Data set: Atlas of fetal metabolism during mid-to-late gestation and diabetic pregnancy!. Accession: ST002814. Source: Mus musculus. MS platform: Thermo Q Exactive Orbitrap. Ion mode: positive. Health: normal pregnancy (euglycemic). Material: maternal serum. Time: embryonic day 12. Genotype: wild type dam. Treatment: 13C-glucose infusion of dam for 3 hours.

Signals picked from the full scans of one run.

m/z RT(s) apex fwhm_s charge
545.997 881 5.4e3 81 -
223.980 881 5.2e3 70 -
167.047 881 4.5e3 25 -
163.033 885 1.7e4 224 -
275.090 885 1.7e4 196 -
291.068 885 1.5e4 196 -
403.937 885 1.0e4 119 -
223.954 885 9.9e3 196 -
432.886 885 6.0e3 123 -
313.954 885 5.1e3 67 -
129.066 885 5.0e3 137 -
179.010 885 4.9e3 81 -
160.108 885 4.5e3 45 -
214.099 889 3.4e4 237 -
274.056 889 1.3e4 206 -
290.034 889 1.1e4 189 -
311.944 889 9.2e3 102 -
223.986 889 6.3e3 141 -
121.973 889 4.7e3 42 -
251.978 892 2.1e4 147 -
370.981 892 1.5e4 144 -
437.924 892 8.2e3 126 -
140.021 892 7.3e3 196 -
352.970 892 6.2e3 84 -
325.960 892 6.0e3 60 -
203.993 892 5.0e3 88 -
315.148 892 4.3e3 28 -
274.993 896 2.6e4 140 -
453.902 896 8.1e3 81 -
155.990 896 6.1e3 105 -
149.060 896 5.0e3 109 -
163.075 896 4.7e3 77 -
183.138 896 4.5e3 35 -
174.001 899 1.7e4 147 -
197.008 899 1.4e4 154 -
221.016 899 1.2e4 196 -
157.028 899 1.1e4 343 -
256.983 899 9.8e3 109 -
275.977 899 7.3e3 151 -
195.974 899 6.9e3 168 -
253.179 899 6.0e3 202 -
171.088 899 5.3e3 24 -
204.159 899 4.8e3 56 -
136.021 903 4.3e4 28 -
346.981 903 2.7e4 133 -
212.010 903 1.8e4 17 -
269.004 903 1.1e4 119 -
239.964 903 9.7e3 179 -
162.070 903 9.6e3 171 -
124.004 903 6.6e3 91 -
240.997 903 6.0e3 151 -
219.026 903 6.0e3 129 -
138.055 903 5.4e3 158 -
331.943 903 5.1e3 66 -
284.987 903 5.0e3 35 -
100.025 903 4.7e3 67 -
250.994 906 3.0e4 137 -
195.087 906 1.6e4 240 -
277.957 906 1.1e4 123 -
199.980 906 6.2e3 98 -
216.159 906 4.9e3 91 -
122.006 909 4.4e4 210 -
212.130 909 3.2e4 42 -
351.936 909 2.9e4 126 -
164.091 909 1.9e4 223 -
215.094 909 1.7e4 260 -
280.983 909 9.1e3 154 -
277.094 909 7.3e3 161 -
179.027 909 7.2e3 179 -
89.071 909 6.4e3 199 -
173.136 909 5.5e3 189 -
274.931 909 4.9e3 70 -
375.924 909 4.9e3 24 -
181.122 909 4.7e3 88 -
212.127 913 4.0e4 129 -
212.064 913 2.5e4 21 -
233.967 913 1.6e4 126 -
373.944 913 1.3e4 119 -
173.128 913 8.7e3 203 -
304.936 913 6.9e3 119 -
188.092 913 5.5e3 154 -
235.977 913 4.8e3 35 -
212.111 916 9.6e3 179 -
294.024 916 7.3e3 105 -
239.932 916 6.6e3 105 -
419.914 916 6.4e3 45 -
260.997 916 5.8e3 74 -
201.123 916 5.7e3 87 -
206.139 916 4.9e3 42 -
245.019 916 4.9e3 70 -
135.080 916 4.7e3 91 -
164.136 916 4.3e3 39 -
122.081 920 4.6e4 209 -
212.105 920 2.7e4 63 -
177.993 920 8.1e3 175 -
102.013 920 6.7e3 129 -
454.868 920 6.2e3 84 -
243.137 920 4.5e3 32 -
143.039 924 1.3e5 171 1
197.017 924 6.4e4 154 -
